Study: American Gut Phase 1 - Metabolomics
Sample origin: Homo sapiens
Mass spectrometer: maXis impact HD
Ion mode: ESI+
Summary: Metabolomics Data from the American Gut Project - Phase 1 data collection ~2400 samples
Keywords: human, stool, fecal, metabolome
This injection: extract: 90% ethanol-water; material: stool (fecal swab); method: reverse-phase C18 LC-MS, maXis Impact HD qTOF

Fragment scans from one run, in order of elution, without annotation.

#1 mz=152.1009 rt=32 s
89.0593 | 100
124.0768 | 15
124.0388 | 8
78.9976 | 8
128.0204 | 8
142.0291 | 8
140.1066 | 7
110.0587 | 6

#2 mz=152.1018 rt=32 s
89.0604 | 100
152.1026 | 17
133.0860 | 14
90.0621 | 8
146.0287 | 8
125.9687 | 7
135.0663 | 6
127.9803 | 5

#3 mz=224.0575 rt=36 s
162.0563 | 100
132.0266 | 10
162.0924 | 10
84.0797 | 8
109.0629 | 8
147.0326 | 8
119.0552 | 8
159.9693 | 7
179.1250 | 7
134.0630 | 7
165.0576 | 7
97.1037 | 6
114.9643 | 6
201.0221 | 6

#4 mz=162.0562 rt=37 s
162.0541 | 100
112.0850 | 10
134.0589 | 10
143.9589 | 9
116.0480 | 7
133.0517 | 7
143.0709 | 6

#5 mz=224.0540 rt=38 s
162.0568 | 100
206.0416 | 21
163.0572 | 12
144.0545 | 8
213.0714 | 6
79.0529 | 6
97.9854 | 5
182.1253 | 5
191.9608 | 5
207.0292 | 5
129.1014 | 5
134.0568 | 4
178.0779 | 4
163.0884 | 4

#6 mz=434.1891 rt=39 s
434.1863 | 100
289.1669 | 15
397.0076 | 14
367.2007 | 11
216.0865 | 11
427.8235 | 11
257.2007 | 10
129.1392 | 9
183.1118 | 9
193.0413 | 9
416.1725 | 8
182.9935 | 8
192.1192 | 8
403.8460 | 8

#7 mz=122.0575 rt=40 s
122.0567 | 100
98.0316 | 8

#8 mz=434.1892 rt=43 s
434.1873 | 100
392.1849 | 19
201.0689 | 16
272.1411 | 12
235.0522 | 9
169.0972 | 9
257.1967 | 8
159.0630 | 7
169.0525 | 7
306.1232 | 7
323.1400 | 7
393.2014 | 7
198.1591 | 7
132.0076 | 7

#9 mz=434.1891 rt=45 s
434.1892 | 100
89.0607 | 12
197.1124 | 11
339.9962 | 10
110.0964 | 10
374.1687 | 10
323.1683 | 9
127.0860 | 8
186.1295 | 8
112.1123 | 7
232.1166 | 7
264.1187 | 7
416.1534 | 6
171.1348 | 6

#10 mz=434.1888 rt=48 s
434.1897 | 100
169.0968 | 10
159.0569 | 7
129.1380 | 7
323.1596 | 7
293.9872 | 4
392.1749 | 4
306.1324 | 4
328.1134 | 4
201.0695 | 4
432.0978 | 4
243.9538 | 4
277.1196 | 4
127.0937 | 3

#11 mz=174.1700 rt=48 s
86.0958 | 100
156.1354 | 55
114.0939 | 41
131.1192 | 27
116.0716 | 23
100.0730 | 21
103.1190 | 15
109.0906 | 15
131.9319 | 15
132.1178 | 15
150.0094 | 13
87.0985 | 13
157.1334 | 13
136.9292 | 11

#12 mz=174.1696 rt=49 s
114.0917 | 100
156.1404 | 100
86.0975 | 65
131.1165 | 43
174.1669 | 42
157.1405 | 32
83.0511 | 25
131.9326 | 23
155.1157 | 21
127.9734 | 15
103.1245 | 13
87.0995 | 12
143.9990 | 11

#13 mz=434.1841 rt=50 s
434.1888 | 100
201.0712 | 7
169.0950 | 6
417.1607 | 5
170.1039 | 5
127.0850 | 4
159.0607 | 4
99.9867 | 4
231.0784 | 4
306.1297 | 4
81.0330 | 3
129.0981 | 3
143.0726 | 3
324.1589 | 3

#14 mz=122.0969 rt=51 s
122.0949 | 100
120.0777 | 12
103.0497 | 5
104.0605 | 3

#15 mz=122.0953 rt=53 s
122.0967 | 100
104.0585 | 7
99.9517 | 3
120.0794 | 2

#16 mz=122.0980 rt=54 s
122.0962 | 100
104.0072 | 4

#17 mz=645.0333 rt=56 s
347.1106 | 100
167.0832 | 97
374.9367 | 97
306.8804 | 93
487.1354 | 93
273.1234 | 70
362.9331 | 70
588.4615 | 70
642.2911 | 70
246.0240 | 67
359.9319 | 67
615.0406 | 67
573.6105 | 63
138.0530 | 60

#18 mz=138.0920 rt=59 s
138.0934 | 100
92.0583 | 11
108.9544 | 10
118.9194 | 9
90.9511 | 8
96.9953 | 7
121.0670 | 6

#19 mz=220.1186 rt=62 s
220.1164 | 100
90.0545 | 30
202.1102 | 21
184.0946 | 16
124.0826 | 14
185.1007 | 8
218.0944 | 7
156.1040 | 7
187.1940 | 7
190.9989 | 6
217.8543 | 6
216.9701 | 6
103.0741 | 6
116.0336 | 6

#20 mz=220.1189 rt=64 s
220.1170 | 100
202.1073 | 30
90.0568 | 24
184.1014 | 21
98.0225 | 7
218.1034 | 7
84.9650 | 6
116.0393 | 6
164.0699 | 6
190.9975 | 6
148.0358 | 5
166.0915 | 5
202.0695 | 5
124.0759 | 5

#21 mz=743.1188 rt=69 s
622.0308 | 100
644.0165 | 19
539.9937 | 18
122.0977 | 17
540.0327 | 11
623.0317 | 9
444.0415 | 9
611.7087 | 8
622.0988 | 8
418.5008 | 7
394.0051 | 7
423.8664 | 7
194.0144 | 7
336.9534 | 7

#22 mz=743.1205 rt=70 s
622.0270 | 100
644.0112 | 28
122.0933 | 11
621.8081 | 8
414.3229 | 7
279.8797 | 7
187.1091 | 7
246.9217 | 7
331.9576 | 7
588.4423 | 6
368.9848 | 6
105.0682 | 6
272.9919 | 6
289.9257 | 6

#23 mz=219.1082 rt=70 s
217.1026 | 100
219.1120 | 75
90.0539 | 36
184.1009 | 27
166.9806 | 22
142.0827 | 14
190.9946 | 14
103.0734 | 14
176.9337 | 13
81.9732 | 11
202.1064 | 10

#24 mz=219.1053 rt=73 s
217.1053 | 100
148.0833 | 22
132.1033 | 18
144.9169 | 18
130.9919 | 17
195.0156 | 16
101.0238 | 15
110.0738 | 15
147.9904 | 15
203.0244 | 15
184.0963 | 15
90.0535 | 12
167.0223 | 12
180.9299 | 11

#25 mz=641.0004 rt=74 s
621.7698 | 100
582.0123 | 77
554.8053 | 75
371.0377 | 67
352.0222 | 60
584.6997 | 56
581.9797 | 54
435.2405 | 50
626.0027 | 48
440.9731 | 46
476.9679 | 44
556.0978 | 44
373.9774 | 42
422.8079 | 42

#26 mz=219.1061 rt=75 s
219.1087 | 100
217.1032 | 91
186.9339 | 9
193.0121 | 9
164.0847 | 8
187.0741 | 8
202.1082 | 8
177.0421 | 7
100.0722 | 7
152.9584 | 7
166.9868 | 6
212.9308 | 6

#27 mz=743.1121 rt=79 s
622.0267 | 100
644.0177 | 30
122.0990 | 15
539.9976 | 15
623.0460 | 12
621.9376 | 9
558.0015 | 8
371.1203 | 8
416.8233 | 8
481.5445 | 7
705.8909 | 7
134.1007 | 6
243.0199 | 6
105.0710 | 6

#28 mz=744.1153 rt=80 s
622.0283 | 100
122.0960 | 62
623.0328 | 29
644.0099 | 20
245.9335 | 12
624.0320 | 9
540.0035 | 8
407.9433 | 8
645.0161 | 7
267.9437 | 6
478.9875 | 6
369.3664 | 5
241.0768 | 5
520.0067 | 5

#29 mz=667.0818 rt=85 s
622.0280 | 100
623.0342 | 14
551.8270 | 11
540.0099 | 10
329.9454 | 7
452.8092 | 6
245.9441 | 6
591.0872 | 6
267.9375 | 6
270.9816 | 6
645.6552 | 5
431.9027 | 5
278.0818 | 4
564.9416 | 4

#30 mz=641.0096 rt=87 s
602.0178 | 100
394.9807 | 93
373.9772 | 57
294.8514 | 52
497.0433 | 52
143.0549 | 46
455.9864 | 46
393.0551 | 41
370.9533 | 39
380.0780 | 39
399.0484 | 37
602.9630 | 37

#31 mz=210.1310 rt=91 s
195.1266 | 100
131.9754 | 32
210.1286 | 30
149.9884 | 29
186.9686 | 29
204.9804 | 29
150.0687 | 22

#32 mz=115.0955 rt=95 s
115.0952 | 100
96.0790 | 88
79.0550 | 26

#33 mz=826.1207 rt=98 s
622.0270 | 100
205.0963 | 27
188.0721 | 16
206.1038 | 16
623.0296 | 14
644.0245 | 12
558.0234 | 9
745.7933 | 8
349.0237 | 8
540.0084 | 8
388.0709 | 7
286.0375 | 7
228.9749 | 6
533.4854 | 6

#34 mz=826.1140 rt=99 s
622.0283 | 100
623.0257 | 34
188.0754 | 26
205.0983 | 14
226.9798 | 12
539.9985 | 12
80.9488 | 12
130.1177 | 11
290.9274 | 9
229.9261 | 8
347.9981 | 8
460.1975 | 8
688.1323 | 8
206.1015 | 8

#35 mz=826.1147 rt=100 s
622.0269 | 100
205.0974 | 26
623.0334 | 19
188.0709 | 17
489.0443 | 11
729.4791 | 8
146.0616 | 8
280.1211 | 8
558.0238 | 7
606.0044 | 7
127.0569 | 6
477.9411 | 6
540.0014 | 6
804.2330 | 6

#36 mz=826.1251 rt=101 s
622.0306 | 100
205.0943 | 29
188.0723 | 22
623.0413 | 8
189.0771 | 8
393.9657 | 8
209.0799 | 5
146.0580 | 5
271.9340 | 5
824.3645 | 5
664.0829 | 5
287.9475 | 4
562.0817 | 4
153.0651 | 4

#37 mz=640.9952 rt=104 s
602.0151 | 100
641.0046 | 40
213.9198 | 25
521.9832 | 24
329.9483 | 20
472.0642 | 20
538.0300 | 19
622.0200 | 17
438.8215 | 16
90.9767 | 15
517.1036 | 15
207.9775 | 14
637.4122 | 14
426.0565 | 13

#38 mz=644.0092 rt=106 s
644.0117 | 100
641.0020 | 12
501.4979 | 5
293.1115 | 5
598.9965 | 5
498.9927 | 5
606.2874 | 5
300.0518 | 5
291.9382 | 4
588.1234 | 4
602.0234 | 4
492.3384 | 4
334.0746 | 4
354.1252 | 4

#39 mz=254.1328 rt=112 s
239.1490 | 100
133.0879 | 39
89.0613 | 33
207.1230 | 31
103.0398 | 22
235.1151 | 9
87.0425 | 8
147.0666 | 8
103.0687 | 7
151.0969 | 7
191.0926 | 6
131.0697 | 5
104.0416 | 5
119.0706 | 4

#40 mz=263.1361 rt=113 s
261.1318 | 100
263.1325 | 31
257.0349 | 4
116.0734 | 3
86.0308 | 3
249.0880 | 3

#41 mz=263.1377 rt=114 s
261.1316 | 100
263.1373 | 34

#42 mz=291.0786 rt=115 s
291.0795 | 100
289.0913 | 85
231.0891 | 27
177.0425 | 13
289.2114 | 12
207.0574 | 12
275.9142 | 11
148.0578 | 10
205.0096 | 10
226.0112 | 10
164.0818 | 9
204.0662 | 9
133.0213 | 9
133.0878 | 9

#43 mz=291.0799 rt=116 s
289.0907 | 100
291.0805 | 83
231.0836 | 23
177.0415 | 14
207.0569 | 13
159.0353 | 12
221.0742 | 11
198.8564 | 10
203.0202 | 9
190.1140 | 8
285.0167 | 8
145.0183 | 8
203.0550 | 7
225.0121 | 7

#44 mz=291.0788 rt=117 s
289.0900 | 100
249.0392 | 24
133.0163 | 18
231.0827 | 17
265.0994 | 16
207.0529 | 13
204.9794 | 12
222.0144 | 9
189.0480 | 8
203.0536 | 8
243.2220 | 7
280.9089 | 7
200.0725 | 6
151.0246 | 6

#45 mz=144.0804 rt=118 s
144.0813 | 100
122.0204 | 11
130.0136 | 10
99.0014 | 9
81.0710 | 8
115.9658 | 8
115.0049 | 8
117.0378 | 7
104.0080 | 5

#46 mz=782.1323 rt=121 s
144.0807 | 100
161.1093 | 53
622.0325 | 15
623.0258 | 13
233.0406 | 8
302.9960 | 7
421.9841 | 7
590.2184 | 7
326.9548 | 6
452.1596 | 6
598.1211 | 6
93.0689 | 6
372.1153 | 6
559.5245 | 6

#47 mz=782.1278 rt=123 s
144.0833 | 100
161.1069 | 79
622.0212 | 25
145.0841 | 17
623.0358 | 13
535.2931 | 11
162.1090 | 10
470.0940 | 10
360.0827 | 9
145.0576 | 9
565.0803 | 9
644.8944 | 8
375.1764 | 8
235.0192 | 8

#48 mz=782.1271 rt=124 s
161.1088 | 100
144.0810 | 92
622.0263 | 63
162.1149 | 18
475.9863 | 13
212.9227 | 13
232.9823 | 11
436.9953 | 10
396.9271 | 10
145.0841 | 9
440.4203 | 9
555.0306 | 9
213.1214 | 9
543.2936 | 8

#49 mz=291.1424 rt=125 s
291.1405 | 100
128.0970 | 12
141.0673 | 10
189.0176 | 10
95.0507 | 9
273.1220 | 9
233.0323 | 9
259.0421 | 9
284.9160 | 9
204.9821 | 8
191.0260 | 8
209.0679 | 8
224.1272 | 8
266.1482 | 8

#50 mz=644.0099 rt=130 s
644.0126 | 100
641.0075 | 20
622.0447 | 11
301.0434 | 11
602.0203 | 9
390.9938 | 8
164.0089 | 8
342.1643 | 8
252.1009 | 7
453.1759 | 7
236.8755 | 7
261.1114 | 7
642.2567 | 7
335.1417 | 6

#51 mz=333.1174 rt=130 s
333.1131 | 100
227.2066 | 11
183.0752 | 9
250.1441 | 8
168.0508 | 7
282.0293 | 7
314.1901 | 7
120.0798 | 6
290.0945 | 6
331.1717 | 6
181.0781 | 6
240.0437 | 6
257.1075 | 5
278.0902 | 5

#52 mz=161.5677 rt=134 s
126.0438 | 100
148.0575 | 53
139.0508 | 49
143.0023 | 14
145.0174 | 13
100.9926 | 12
104.0317 | 11
117.0654 | 7
135.0520 | 7
113.0371 | 7
120.0740 | 7
139.1602 | 6
108.0338 | 6
137.0150 | 6

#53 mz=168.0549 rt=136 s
168.0562 | 100
139.0533 | 19
126.0446 | 10
148.0551 | 8
84.9599 | 7
113.0357 | 6
133.0167 | 5
163.0286 | 4
117.0711 | 3
139.1504 | 3
92.0193 | 3
151.0908 | 3
130.0474 | 2
125.9665 | 2

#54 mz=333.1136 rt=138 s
333.1167 | 100
275.1080 | 10
169.0790 | 8
105.0379 | 5
219.0723 | 5
265.0078 | 4
185.0874 | 4
331.1398 | 4
151.0825 | 4
215.1389 | 4
317.0778 | 4
149.0569 | 3
178.1171 | 3
199.0240 | 3

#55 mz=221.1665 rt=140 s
221.1644 | 100
204.1385 | 42
86.0982 | 12
121.1073 | 5
170.0604 | 5
192.1002 | 5
163.1216 | 5
149.0859 | 4
143.9486 | 4
152.0253 | 4
93.0743 | 4
84.0815 | 4
132.0068 | 4
176.0783 | 4

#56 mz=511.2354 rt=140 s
511.2325 | 100
509.1646 | 46
349.1809 | 15
493.2025 | 9
309.1278 | 7
302.1402 | 7
471.5241 | 6
151.0826 | 6
185.0553 | 6
282.0490 | 6
381.1267 | 6
403.1639 | 6
157.0972 | 6
471.1057 | 6

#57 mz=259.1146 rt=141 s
259.1175 | 100
84.9613 | 22
235.0492 | 18
197.0775 | 13
189.0456 | 11
153.0283 | 10
253.0589 | 9
205.1224 | 9
225.0172 | 8
236.0919 | 8
159.0916 | 7
102.9599 | 7
199.0675 | 7
104.1288 | 7

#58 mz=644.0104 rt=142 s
644.0099 | 100
283.0776 | 13
506.0702 | 12
564.1494 | 10
392.1482 | 9
124.0375 | 9
538.0921 | 9
166.0856 | 9
203.0363 | 8
462.5676 | 8
639.1442 | 8
383.0688 | 8
508.1758 | 8
549.1742 | 8

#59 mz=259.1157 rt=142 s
259.1167 | 100
235.0473 | 18
213.1272 | 12
236.1559 | 10
127.0509 | 9
101.0224 | 8
107.0535 | 7
184.0511 | 7
234.8779 | 6
202.0054 | 6
207.0525 | 6
147.0677 | 6
202.9978 | 6
145.1420 | 5

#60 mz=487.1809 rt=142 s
393.2145 | 100
487.1860 | 52
394.2108 | 29
357.2391 | 21
409.1852 | 18
365.1443 | 13
339.1917 | 12
339.0675 | 12
349.1828 | 11
407.1903 | 11
423.2390 | 11
149.1284 | 10
453.3343 | 10
485.3718 | 10

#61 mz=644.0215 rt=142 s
364.8413 | 100
190.0599 | 98
602.0538 | 96
215.0846 | 90
607.6017 | 88
209.0879 | 83
228.9439 | 83
254.0528 | 81
266.9661 | 69
538.0215 | 67
641.0107 | 65
382.1407 | 62
280.9371 | 60
86.0969 | 58

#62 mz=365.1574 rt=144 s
363.1627 | 100
365.1557 | 97
233.0663 | 3

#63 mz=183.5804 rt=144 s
161.0658 | 100
139.0519 | 32
148.0590 | 13
163.0272 | 10
145.0200 | 9
126.0460 | 5
162.0696 | 5
181.0437 | 5
133.0614 | 5
119.0018 | 4
172.1013 | 4
159.9681 | 4
100.9803 | 3
159.9451 | 3

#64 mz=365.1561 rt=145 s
363.1630 | 100
365.1580 | 29
305.1575 | 12

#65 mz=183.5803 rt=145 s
161.0660 | 100
139.0532 | 22
126.0460 | 19
163.0300 | 18
145.0171 | 13
97.9700 | 8
113.0332 | 7
148.0567 | 7
159.9701 | 7
181.0400 | 5
135.0524 | 5
117.0398 | 4
94.9522 | 4
141.9598 | 4

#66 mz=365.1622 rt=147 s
363.1629 | 100
305.1576 | 13
365.1619 | 9

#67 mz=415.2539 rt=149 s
282.1831 | 100
415.2556 | 66
116.0694 | 66
201.1234 | 47
183.1127 | 46
300.1935 | 33
173.1275 | 26
215.1360 | 23
86.0966 | 13
267.1388 | 12
139.0605 | 10
132.0674 | 10
314.0081 | 9
349.1901 | 9

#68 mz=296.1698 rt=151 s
296.1660 | 100
279.1452 | 41
133.0884 | 32
251.1513 | 30
103.0357 | 15
177.1131 | 15
163.0972 | 13
162.1029 | 11
178.1031 | 10
194.0373 | 9
289.0930 | 9
89.0622 | 9
189.0449 | 9
148.0677 | 8

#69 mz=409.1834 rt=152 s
407.1880 | 100
409.1831 | 85

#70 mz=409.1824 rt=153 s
407.1898 | 100
409.1828 | 96
349.1849 | 8

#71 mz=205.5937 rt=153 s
183.0778 | 100
161.0661 | 97
139.0535 | 35
189.0414 | 32
163.0273 | 25
145.0176 | 21
181.0396 | 19
126.0445 | 12
100.9895 | 10
194.9085 | 6
184.0836 | 6
137.0126 | 6
89.0595 | 6
174.0723 | 5

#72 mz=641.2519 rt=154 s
371.2280 | 100
133.0860 | 20
89.0600 | 17
372.2305 | 16
271.0321 | 13
156.0115 | 9
177.1120 | 9

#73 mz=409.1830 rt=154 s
407.1891 | 100
409.1869 | 20
349.1844 | 12

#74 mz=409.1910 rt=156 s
407.1890 | 100
349.1843 | 12
409.1902 | 8

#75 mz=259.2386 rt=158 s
259.2357 | 100
86.0967 | 16
224.2083 | 12
177.0347 | 11
251.1455 | 11
177.0166 | 9
91.0530 | 8
155.1395 | 7
84.0798 | 7
96.0793 | 6
121.1063 | 6
104.1255 | 6
238.2164 | 6
196.1322 | 6

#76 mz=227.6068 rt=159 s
205.0913 | 100
161.0670 | 47
207.0557 | 34
183.0781 | 26
189.0451 | 26
163.0279 | 22
145.0172 | 18
225.0639 | 10
181.0408 | 9
163.9431 | 6
139.0542 | 6
152.0588 | 5
207.0923 | 5
100.9915 | 5

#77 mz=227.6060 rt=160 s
205.0922 | 100
161.0650 | 53
189.0428 | 45
207.0539 | 37
183.0786 | 33
145.0170 | 25
163.0293 | 17
139.0527 | 13
181.0393 | 11
196.0839 | 9
225.0664 | 7
206.0946 | 6
89.0600 | 5
185.0768 | 4

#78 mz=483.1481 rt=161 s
483.1513 | 100
481.2505 | 25
425.1497 | 22
403.1879 | 21
395.0280 | 20
480.0459 | 19
137.1021 | 18
263.0656 | 17
481.1652 | 16
205.0155 | 15
207.0452 | 12
343.1046 | 12
368.1945 | 12
437.2169 | 12

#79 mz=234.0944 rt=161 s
234.0941 | 100
161.0684 | 35
183.0784 | 25
139.0522 | 17
147.0402 | 15
205.0916 | 15
160.0447 | 11
205.0177 | 9
204.0702 | 8
86.0960 | 8
174.0840 | 8
182.0580 | 8
207.0565 | 7
221.0662 | 7

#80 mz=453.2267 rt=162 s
451.2151 | 100
393.2106 | 12

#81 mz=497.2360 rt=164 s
497.2361 | 100
495.2415 | 63
495.2974 | 8
315.0888 | 3
466.2805 | 2

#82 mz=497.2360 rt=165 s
497.2366 | 100
495.2425 | 57
495.2982 | 5
417.2017 | 2

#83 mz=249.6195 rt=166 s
227.1043 | 100
207.0536 | 55
205.0923 | 44
233.0707 | 43
183.0795 | 34
161.0664 | 31
189.0441 | 27
163.0275 | 26
145.0198 | 14
196.0859 | 12
139.0526 | 12
218.1004 | 10
181.0387 | 8
174.0756 | 7

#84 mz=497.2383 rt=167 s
495.2415 | 100
497.2403 | 13
437.2364 | 12

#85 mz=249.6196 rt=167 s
227.1039 | 100
207.0559 | 68
205.0906 | 45
161.0654 | 39
183.0789 | 37
189.0423 | 26
233.0685 | 25
163.0293 | 23
145.0169 | 21
181.0377 | 14
139.0517 | 13
228.1094 | 9
220.8738 | 6
152.0625 | 6

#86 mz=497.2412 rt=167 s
495.2415 | 100
437.2365 | 11
497.2414 | 10

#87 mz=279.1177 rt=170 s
279.1171 | 100
204.0739 | 49
160.0478 | 47
147.0388 | 45
138.0335 | 37
182.0602 | 30
235.0899 | 20
205.0146 | 19
249.0449 | 16
120.0820 | 16
231.0329 | 15
86.0948 | 15
179.0000 | 15
161.0463 | 13

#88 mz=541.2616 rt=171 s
539.2686 | 100
541.2628 | 54
481.2608 | 7

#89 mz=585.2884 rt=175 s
585.2886 | 100
583.2938 | 52

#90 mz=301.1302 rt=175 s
301.1315 | 100
160.0480 | 49
147.0390 | 44
182.0587 | 40
204.0707 | 36
249.0376 | 35
138.0313 | 35
226.0889 | 33
235.0926 | 27
178.9991 | 22
257.1048 | 17
205.0175 | 16
89.0589 | 15
293.0723 | 14

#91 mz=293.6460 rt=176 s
271.1301 | 100
277.0964 | 44
207.0549 | 43
249.1192 | 40
233.0708 | 39
251.0826 | 34
189.0436 | 27
163.0282 | 24
196.0866 | 24
227.1057 | 19
145.0166 | 17
218.0980 | 15
205.0887 | 14
240.1120 | 14
